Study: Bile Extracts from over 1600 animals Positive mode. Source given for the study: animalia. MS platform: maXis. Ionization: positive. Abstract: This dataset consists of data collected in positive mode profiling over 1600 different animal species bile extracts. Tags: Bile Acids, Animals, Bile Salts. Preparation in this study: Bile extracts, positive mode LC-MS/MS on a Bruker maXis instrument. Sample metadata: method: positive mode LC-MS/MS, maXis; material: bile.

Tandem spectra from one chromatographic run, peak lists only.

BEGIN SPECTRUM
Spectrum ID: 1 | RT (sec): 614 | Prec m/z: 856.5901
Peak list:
720.6132|100;
721.6028|28;
226.9507|22;
158.9694|16;
720.4933|13;
722.6165|12;
854.6747|11;
216.9271|10;
569.3458|7;
854.5754|6;
418.2279|6;
853.6304|6;
362.9339|6;
853.5820|6;
419.2561|6;
583.4736|5;
338.2694|5;
270.9707|5;
575.3601|5;
218.9320|5;
853.7144|4;
452.8548|4
END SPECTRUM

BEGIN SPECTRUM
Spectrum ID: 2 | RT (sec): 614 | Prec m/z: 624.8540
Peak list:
622.0337|100;
226.9543|83;
216.9236|57;
158.9678|49;
540.0120|27;
623.0184|17;
539.9465|10;
218.9147|10;
352.8991|8;
558.0118|8;
559.0339|8;
622.9575|8;
475.9973|7;
229.9467|7;
352.8800|7;
353.9534|7;
421.2489|7;
477.9857|7;
321.1514|6;
189.1616|6;
455.9643|6;
422.2317|6;
331.9544|6;
622.8724|5;
413.9796|5;
395.9767|5;
294.9548|5;
477.9425|5
END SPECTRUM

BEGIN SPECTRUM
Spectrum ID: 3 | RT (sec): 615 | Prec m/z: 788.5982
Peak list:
720.6126|100;
721.6190|38;
226.9464|15;
418.2407|14;
786.5781|9;
184.0773|9;
419.2511|7;
722.6065|6;
501.3160|6;
785.6241|6;
158.9708|6;
785.5663|6;
244.9815|6;
475.2931|5;
216.9253|5;
421.2275|5;
367.2210|5;
723.6317|4
END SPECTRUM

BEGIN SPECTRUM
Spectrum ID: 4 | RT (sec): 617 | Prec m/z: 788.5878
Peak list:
720.6054|100;
721.6031|49;
184.0727|36;
418.2524|21;
226.9569|19;
786.6087|17;
722.6157|16;
785.5847|14;
721.5042|10;
430.9103|9;
502.3203|9;
720.3976|7;
158.9689|7;
243.9451|7;
244.9753|7;
501.3071|7;
785.5024|7;
473.2859|7;
367.1939|7;
218.9204|6;
417.2207|6;
788.5993|6;
200.9495|6;
419.2590|6;
722.5445|6;
344.2008|5;
449.2619|5;
315.0315|5
END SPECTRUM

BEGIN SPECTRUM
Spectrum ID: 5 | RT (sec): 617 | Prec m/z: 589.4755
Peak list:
249.1456|100;
589.4752|16;
158.9667|13;
250.1293|12;
587.4628|10;
587.4963|9;
200.9531|7;
270.9814|7;
226.9554|6;
216.9240|6;
249.0845|6;
307.2018|5;
586.5613|5;
120.9914|5;
167.0716|5;
216.9065|5;
99.0452|4;
336.9276|4;
463.0735|4;
587.5608|4;
196.1228|4;
162.0872|4;
315.2192|4
END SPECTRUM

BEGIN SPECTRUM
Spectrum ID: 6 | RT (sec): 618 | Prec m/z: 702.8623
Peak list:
226.9505|100;
417.2614|58;
158.9644|28;
418.2679|16;
699.5109|11;
415.2408|9;
362.9225|8;
700.5106|8;
184.0733|7;
416.2356|7;
391.2361|5;
415.1732|5;
294.9335|4
END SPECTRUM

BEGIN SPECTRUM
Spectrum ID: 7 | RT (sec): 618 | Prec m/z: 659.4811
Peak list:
333.2027|100;
591.4935|42;
659.4826|30;
657.5184|29;
657.4816|21;
333.1649|15;
334.2069|13;
345.2481|12;
592.5129|12;
200.9526|11;
216.9248|11;
158.9673|10;
317.1626|10;
134.9903|10;
590.5461|10;
373.2356|9;
226.9528|9;
345.1983|9;
218.9285|8;
267.1261|7;
347.2215|7;
219.0542|7;
344.2361|6;
657.4060|6;
493.2245|6;
272.0392|6;
184.8866|5;
332.1727|5
END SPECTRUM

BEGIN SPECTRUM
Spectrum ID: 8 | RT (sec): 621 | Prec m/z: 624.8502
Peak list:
622.0275|100;
216.9213|41;
226.9500|39;
158.9639|26;
540.0084|15;
623.0213|15;
421.2267|10;
393.9672|7;
621.9093|7;
218.9235|6;
478.0008|6;
200.9563|5;
558.0221|5;
476.0010|5
END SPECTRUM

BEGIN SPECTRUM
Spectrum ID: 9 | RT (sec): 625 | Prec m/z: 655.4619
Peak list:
233.0765|100;
655.4647|19;
234.0786|14;
333.2036|8;
203.1787|7;
158.9650|6;
226.9502|6;
591.5052|5;
163.1468|5;
121.1005|4;
161.1313|4;
244.9738|4;
315.1851|4
END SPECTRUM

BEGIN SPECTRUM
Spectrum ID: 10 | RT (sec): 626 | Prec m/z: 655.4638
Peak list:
233.0758|100;
655.4655|14;
234.0807|13;
333.2032|10;
135.1175|7;
226.9499|7;
107.0838|6;
235.0737|5;
233.0361|5;
591.4592|5
END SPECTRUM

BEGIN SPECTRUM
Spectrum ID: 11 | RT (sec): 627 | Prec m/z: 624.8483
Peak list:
622.0356|100;
216.9217|46;
226.9535|38;
158.9603|18;
539.9950|16;
218.9191|13;
623.0439|10;
623.0028|9;
421.2345|8;
621.9105|6;
200.9534|6;
477.9790|6;
315.1714|5;
331.9419|5;
558.9728|4;
358.2644|4;
422.2345|4
END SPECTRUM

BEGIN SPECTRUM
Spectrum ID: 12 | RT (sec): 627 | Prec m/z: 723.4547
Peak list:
233.0742|100;
655.4655|52;
226.9533|33;
656.4775|29;
216.9211|22;
158.9658|21;
685.4369|20;
234.0802|18;
686.4446|13;
685.3948|13;
591.4894|11;
111.1165|11;
123.1186|9;
270.9745|9;
227.0598|8;
655.3452|8;
124.1237|8;
200.9586|7;
274.1369|7;
720.6110|7;
294.9313|6;
667.4785|6;
386.9999|6;
399.1966|6;
415.2505|6;
228.9509|6;
380.9516|6;
655.2638|6
END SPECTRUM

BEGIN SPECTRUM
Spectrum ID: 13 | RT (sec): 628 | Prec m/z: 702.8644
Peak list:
226.9504|100;
417.2601|60;
158.9633|42;
418.2654|14;
361.2368|13;
415.2356|10;
699.5205|7;
294.9428|6;
184.0728|6;
365.1339|6;
362.9250|6;
700.5249|5;
430.9132|4;
700.4891|4
END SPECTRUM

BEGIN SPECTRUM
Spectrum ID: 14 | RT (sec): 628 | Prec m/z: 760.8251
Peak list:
184.0736|100;
226.9525|77;
216.9224|42;
421.2339|27;
218.9212|19;
185.0710|15;
158.9655|13;
352.9014|11;
422.2360|11;
757.5988|10;
758.5794|9;
200.9494|9;
757.5612|8;
691.5985|7;
294.9464|6;
690.5889|6;
419.2477|5;
446.2917|5;
422.8685|5;
227.9577|4;
184.0384|4;
447.2750|4
END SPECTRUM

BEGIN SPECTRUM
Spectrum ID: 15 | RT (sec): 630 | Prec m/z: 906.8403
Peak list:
226.9525|100;
362.9244|23;
430.8995|17;
294.9415|15;
158.9582|11;
216.9191|10;
498.8999|9;
200.9536|7;
365.1443|6;
837.6542|6;
135.0080|5;
836.6508|4
END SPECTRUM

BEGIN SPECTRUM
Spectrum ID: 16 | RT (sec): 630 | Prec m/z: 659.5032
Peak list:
333.2042|100;
226.9538|23;
591.4996|23;
233.0760|21;
334.2080|15;
592.5314|9;
657.4855|9;
216.9224|9;
158.9644|7;
657.5477|6;
468.9777|6;
132.9893|6;
657.4348|6;
195.0733|5;
313.2850|5;
282.2481|5;
335.2521|5;
263.1590|5;
153.0590|5;
250.9266|5;
591.4370|5
END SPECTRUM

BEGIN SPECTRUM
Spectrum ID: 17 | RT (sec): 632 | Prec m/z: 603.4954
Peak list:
249.1434|100;
250.1438|25;
603.4929|18;
135.0027|16;
226.9447|15;
209.0788|11;
601.4989|10;
209.0430|9;
200.9454|8;
249.0792|7;
270.9726|6;
236.0956|5;
181.0857|5;
188.0916|5;
277.1594|5;
260.9540|5;
123.0868|4;
303.0081|4;
337.0819|4
END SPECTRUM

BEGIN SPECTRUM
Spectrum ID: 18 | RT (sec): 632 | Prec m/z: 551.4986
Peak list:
551.4955|100;
226.9415|5;
218.9250|4;
218.9065|4;
300.8819|4;
219.0269|4
END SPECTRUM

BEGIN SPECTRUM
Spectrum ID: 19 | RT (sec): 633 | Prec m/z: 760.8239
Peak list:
184.0735|100;
226.9507|95;
216.9221|35;
158.9636|32;
421.2438|25;
218.9218|17;
421.2205|17;
417.2586|13;
352.8963|13;
758.5737|13;
420.8604|9;
757.5782|9;
362.9228|9;
421.1796|9;
226.8904|8;
284.9030|8;
270.9781|7;
354.9057|6;
185.0770|6;
200.9529|6;
691.6105|6;
758.5067|6;
690.5889|5;
135.0054|5;
430.8869|5;
261.1567|5;
233.0815|5;
321.1551|5
END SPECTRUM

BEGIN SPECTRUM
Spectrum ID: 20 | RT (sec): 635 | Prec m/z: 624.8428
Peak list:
622.0327|100;
226.9521|40;
623.0316|27;
216.9165|21;
158.9617|17;
421.2348|15;
540.0077|14;
315.1958|13;
539.9658|10;
621.8908|10;
557.9896|7;
477.9916|7;
218.9105|6;
316.1726|6;
233.0839|5;
622.8830|5;
315.1454|5;
289.9288|4;
558.0254|4
END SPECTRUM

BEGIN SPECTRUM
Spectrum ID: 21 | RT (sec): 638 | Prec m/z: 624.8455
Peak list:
622.0283|100;
226.9523|56;
216.9231|40;
158.9660|16;
623.0006|14;
623.0359|11;
421.2359|10;
200.9484|9;
218.9238|8;
218.9066|7;
539.9948|7;
421.2074|6;
365.1201|5;
315.1860|5;
352.8978|5;
216.8854|4;
294.9406|4;
362.9257|4
END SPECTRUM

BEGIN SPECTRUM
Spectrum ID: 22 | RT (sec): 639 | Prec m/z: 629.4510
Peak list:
233.0775|100;
226.9485|29;
315.1887|26;
629.4548|20;
218.9191|16;
161.1322|14;
627.5159|14;
233.0285|10;
422.2385|9;
121.0976|8;
227.9581|8;
421.2197|7;
233.1542|7;
102.0747|7;
627.5746|7;
158.9666|6;
261.1039|6;
175.1487|6;
257.2257|6;
234.0533|6;
271.9020|6;
433.1323|6;
189.1476|6;
174.1312|5;
210.1073|5;
317.1808|5;
355.0279|5;
495.3062|5
END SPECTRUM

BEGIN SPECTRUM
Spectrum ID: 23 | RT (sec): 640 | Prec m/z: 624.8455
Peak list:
622.0306|100;
226.9494|39;
216.9228|34;
623.0436|18;
623.0074|16;
158.9614|16;
540.0089|13;
421.2239|12;
200.9570|11;
218.9248|9;
621.9012|9;
539.9612|8;
393.9629|7;
233.0647|7;
135.0034|6;
477.9673|6;
455.9667|6;
315.1960|6;
227.9253|5;
290.9216|5;
539.9229|5;
558.0061|5;
475.9808|5;
185.9494|4;
411.9762|4;
337.1016|4
END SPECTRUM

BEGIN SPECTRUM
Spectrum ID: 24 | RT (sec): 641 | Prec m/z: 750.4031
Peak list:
709.3817|100;
711.3792|50;
710.3815|44;
712.3866|23;
226.9533|17;
750.3934|8;
135.0030|6;
270.9815|6;
216.9230|5;
710.2803|5;
616.5695|4;
711.2621|4
END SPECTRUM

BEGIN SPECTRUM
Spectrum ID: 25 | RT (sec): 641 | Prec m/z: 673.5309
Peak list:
333.2036|100;
334.1981|16;
200.9484|9;
671.5164|7;
361.2224|7;
135.0039|6;
331.1779|5;
226.9508|4;
334.1610|4
END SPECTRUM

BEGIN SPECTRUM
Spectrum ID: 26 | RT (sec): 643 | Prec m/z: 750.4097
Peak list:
709.3813|100;
711.3805|47;
710.3787|40;
712.3869|20;
226.9525|8;
270.9824|4
END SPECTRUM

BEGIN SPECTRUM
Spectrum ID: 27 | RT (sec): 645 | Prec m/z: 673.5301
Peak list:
333.2006|100;
673.5320|22;
200.9514|20;
334.2075|18;
226.9549|12;
361.2297|7;
305.1745|6;
158.9612|5;
671.5250|5;
333.1115|5;
670.5840|4;
216.9284|4;
135.0016|4;
335.2167|4
END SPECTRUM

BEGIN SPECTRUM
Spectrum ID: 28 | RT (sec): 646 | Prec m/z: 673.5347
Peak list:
333.2044|100;
673.5397|21;
200.9506|18;
334.2060|16;
361.2365|15;
226.9501|5;
247.0935|5;
216.9191|4;
361.2044|4;
671.4952|4;
336.9297|4
END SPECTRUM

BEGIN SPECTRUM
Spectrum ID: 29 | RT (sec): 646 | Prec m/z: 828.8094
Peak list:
226.9541|100;
216.9195|29;
352.8947|22;
362.9195|20;
420.8821|20;
158.9657|18;
825.6306|13;
294.9453|11;
488.8660|10;
485.2783|9;
430.9080|8;
517.3307|8;
422.8813|8;
490.8927|8;
421.2341|8;
826.5922|8;
226.9034|7;
321.1422|7;
218.9205|6;
135.0073|6;
176.0573|6;
825.5867|6;
336.9205|6;
430.8768|6;
474.9394|6;
486.2881|6;
825.5444|5;
284.9101|5
END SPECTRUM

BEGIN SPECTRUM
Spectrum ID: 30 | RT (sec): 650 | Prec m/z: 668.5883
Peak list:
311.2943|100;
226.9474|41;
158.9618|35;
312.2930|25;
200.9496|23;
333.2089|15;
666.5995|9;
270.9647|9;
260.9452|7;
294.9305|7;
665.5483|7;
273.0873|6;
373.2140|6;
352.9052|6;
134.0174|6;
216.9260|6;
309.2688|6;
332.1937|6;
134.9974|6;
176.0795|6;
267.0869|6;
192.9256|6;
313.3082|5
END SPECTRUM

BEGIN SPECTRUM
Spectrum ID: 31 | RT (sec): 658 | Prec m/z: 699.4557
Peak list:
631.4678|100;
226.9509|84;
632.4681|47;
233.0775|32;
158.9618|14;
294.9400|8;
632.3907|7;
633.4861|6;
319.2292|6;
281.1329|5;
222.9810|5
END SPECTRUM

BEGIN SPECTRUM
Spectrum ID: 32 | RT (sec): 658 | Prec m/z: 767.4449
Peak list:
631.4650|100;
226.9519|88;
632.4771|43;
233.0737|29;
158.9652|16;
633.4783|14;
362.9207|11;
631.3156|9;
631.3586|8;
430.9213|8;
294.9407|7;
422.2383|6;
429.2576|6;
234.0778|6;
158.9415|5;
421.2457|5;
270.9838|5;
632.3431|5;
765.6088|5;
233.0128|4
END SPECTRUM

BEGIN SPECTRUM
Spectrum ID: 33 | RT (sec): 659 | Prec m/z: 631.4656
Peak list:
233.0749|100;
631.4634|46;
226.9506|38;
158.9642|12;
234.0816|12;
226.9156|5
END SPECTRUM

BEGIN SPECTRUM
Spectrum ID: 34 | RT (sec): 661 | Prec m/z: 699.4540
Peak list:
226.9493|100;
631.4631|77;
233.0747|45;
158.9674|40;
632.4590|29;
633.4685|8;
234.0814|7;
294.9274|7;
362.9264|7;
696.5834|5;
359.2174|4
END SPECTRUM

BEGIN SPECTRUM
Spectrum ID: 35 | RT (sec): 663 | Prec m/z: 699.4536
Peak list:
226.9507|100;
158.9634|37;
631.4717|34;
233.0775|22;
632.4565|16;
631.3807|9;
630.5777|6;
294.9308|5;
362.9154|5;
430.9023|4
END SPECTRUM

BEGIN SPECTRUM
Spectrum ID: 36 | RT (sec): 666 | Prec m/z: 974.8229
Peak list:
226.9512|100;
430.9108|59;
362.9248|50;
498.9037|22;
158.9632|20;
294.9395|14;
631.4504|13;
227.9443|9;
294.9083|8;
566.8558|8;
431.9253|7;
430.8286|7;
972.7194|7;
972.7787|5;
498.6776|5;
525.0445|5;
365.1265|4;
260.9653|4;
298.0288|4;
702.9083|4;
428.9257|4;
127.0688|4;
270.9648|4
END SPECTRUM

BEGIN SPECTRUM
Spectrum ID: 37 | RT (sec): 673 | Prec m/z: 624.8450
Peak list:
622.0302|100;
226.9518|37;
216.9185|22;
623.0363|16;
158.9655|12;
421.2231|11;
539.9937|9;
455.9858|7;
422.2334|7;
621.5530|7;
393.9679|5;
353.0394|5;
200.9623|4;
352.9009|4;
354.8964|4;
559.4991|4;
340.3633|4;
541.0096|4
END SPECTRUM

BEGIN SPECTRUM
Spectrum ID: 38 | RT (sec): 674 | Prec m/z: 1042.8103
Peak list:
226.9520|100;
362.9254|64;
430.9149|55;
498.9032|20;
294.9342|19;
498.8705|17;
566.8748|11;
634.8954|9;
702.8613|7;
566.8357|6;
498.8062|6;
158.9681|6;
364.9323|5;
430.8250|5;
566.7512|5;
636.8867|5;
421.1484|5;
435.1017|5;
421.2214|5;
634.8025|4;
659.1472|4;
184.0466|4;
316.0136|4
END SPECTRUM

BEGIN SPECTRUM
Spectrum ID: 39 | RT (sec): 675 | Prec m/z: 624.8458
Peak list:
622.0298|100;
226.9519|53;
216.9202|26;
421.2324|20;
623.0157|20;
218.9170|13;
158.9626|12;
621.8934|9;
622.5419|7;
539.9765|6;
540.0124|6;
135.0036|6;
226.9117|6;
455.9906|5;
270.9771|5;
294.9453|5;
541.0098|5;
299.1983|5;
352.8819|5;
418.9411|4;
476.0002|4
END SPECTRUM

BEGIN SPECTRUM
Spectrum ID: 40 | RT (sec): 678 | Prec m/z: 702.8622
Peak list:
226.9508|100;
158.9641|31;
362.9224|10;
294.9414|6
END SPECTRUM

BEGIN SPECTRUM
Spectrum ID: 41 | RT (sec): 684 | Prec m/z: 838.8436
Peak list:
226.9511|100;
362.9245|29;
294.9375|14;
430.9009|12;
158.9607|9;
706.6338|5;
362.8776|5
END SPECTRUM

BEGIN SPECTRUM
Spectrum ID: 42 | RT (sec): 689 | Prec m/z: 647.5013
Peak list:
225.1074|100;
264.2687|33;
226.9469|16;
645.5414|9;
282.2748|9;
175.0282|8;
265.2666|8;
247.0983|8;
158.9632|7;
135.0002|7;
644.6212|7;
581.5026|7;
123.1083|6;
133.1070|6;
174.9855|6;
252.2639|6;
645.4921|5;
226.1148|5;
238.2703|4;
106.9522|4;
172.0322|4
END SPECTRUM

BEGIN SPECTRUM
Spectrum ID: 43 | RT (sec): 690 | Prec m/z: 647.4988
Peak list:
225.1096|100;
264.2670|35;
647.4987|19;
644.5770|15;
265.2767|9;
226.1065|9;
226.9449|9;
225.0594|8;
645.5868|8;
158.9628|7;
282.2805|7;
252.2832|5;
203.1709|5;
421.2310|5;
645.5324|5;
265.2520|5;
612.5896|4;
645.4925|4
END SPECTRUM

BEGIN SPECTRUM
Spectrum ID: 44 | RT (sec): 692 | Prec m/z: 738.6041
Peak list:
670.6081|100;
367.2478|50;
671.6084|45;
226.9561|33;
736.5938|24;
735.5936|22;
225.1133|17;
421.2348|15;
158.9621|14;
672.6265|12;
368.2600|10;
672.5912|9;
135.0065|9;
270.9778|8;
109.0953|7;
200.9373|7;
367.1572|6;
670.4692|6;
421.1943|6;
362.9649|6;
427.2695|5
END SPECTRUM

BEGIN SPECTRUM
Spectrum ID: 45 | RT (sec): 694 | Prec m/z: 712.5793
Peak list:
644.5813|100;
645.6022|47;
226.9516|30;
645.5496|23;
158.9650|18;
646.5774|14;
226.9247|10;
645.4718|7;
270.9623|6;
437.1919|6;
304.9641|6;
510.2852|6;
225.1090|6;
200.9456|6;
325.2916|6;
204.0619|6;
438.1995|5;
401.2589|5
END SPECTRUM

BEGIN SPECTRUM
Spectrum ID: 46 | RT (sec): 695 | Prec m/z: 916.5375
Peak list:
226.9500|100;
158.9628|34;
644.5927|13;
146.9843|10;
780.5651|9;
294.9412|8;
226.9079|7;
227.9464|7;
362.9165|6;
645.6168|6;
362.8661|6;
270.9874|5;
264.0052|5;
135.0005|5;
597.4822|5;
121.1020|5;
722.4599|5;
913.7128|5;
430.8819|5;
781.5493|5;
598.4757|4;
646.5989|4
END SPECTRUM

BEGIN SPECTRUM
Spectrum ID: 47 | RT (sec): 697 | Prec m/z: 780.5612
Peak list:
644.5920|100;
645.5980|45;
146.9860|25;
780.5513|21;
226.9517|20;
645.5385|15;
597.4861|15;
644.4981|12;
721.4725|11;
134.9929|9;
438.1904|9;
184.0715|8;
270.9698|7;
575.4952|7;
217.0831|7;
646.6067|6;
645.4972|6;
777.6511|6;
441.2402|6;
164.9821|6;
148.9768|6;
778.6265|6;
158.8829|5;
226.8872|5;
497.3418|5;
238.1900|5;
599.5056|5
END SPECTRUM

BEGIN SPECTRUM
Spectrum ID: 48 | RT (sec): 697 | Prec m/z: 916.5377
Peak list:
226.9513|100;
158.9631|26;
146.9847|14;
294.9411|10;
227.9493|8;
913.6740|8;
162.0515|7;
644.6069|7;
644.5333|7;
430.9109|6;
362.9245|6;
722.4891|5;
176.0666|5;
645.5972|5;
200.9498|5;
780.5377|5;
158.9128|4;
721.4749|4
END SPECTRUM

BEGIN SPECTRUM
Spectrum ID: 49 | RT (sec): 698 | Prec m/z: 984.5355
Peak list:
226.9525|100;
158.9626|20;
780.5618|15;
270.9769|12;
644.5879|12;
365.1372|11;
362.9278|11;
781.5519|10;
645.6133|9;
981.5803|8;
982.7322|8;
216.9279|7;
498.8860|6;
294.9324|6;
645.5872|6;
228.9271|5;
160.9707|5;
438.1813|5;
430.9133|5;
421.2447|5;
309.9605|5;
244.9737|4;
321.1235|4;
158.9079|4;
721.5002|4
END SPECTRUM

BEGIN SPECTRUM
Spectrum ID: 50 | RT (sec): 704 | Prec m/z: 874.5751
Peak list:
226.9523|100;
158.9654|54;
430.9250|14;
362.9221|14;
362.9019|13;
871.6630|11;
301.2134|10;
227.9516|9;
498.9108|8;
200.9483|7;
294.9367|7;
146.9807|6;
671.6296|6;
326.9921|6;
294.9101|6;
670.6124|6;
498.8683|6
END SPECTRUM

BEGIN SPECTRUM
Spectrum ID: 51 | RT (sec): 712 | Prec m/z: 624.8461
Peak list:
622.0228|100;
226.9497|29;
421.2296|27;
623.0322|24;
158.9642|18;
216.9231|14;
539.9980|12;
422.2289|9;
321.1408|7;
422.9546|6;
218.8976|5;
264.2802|5;
135.0035|5;
421.1636|5;
200.9373|5;
270.9737|4;
219.0395|4;
362.8916|4
END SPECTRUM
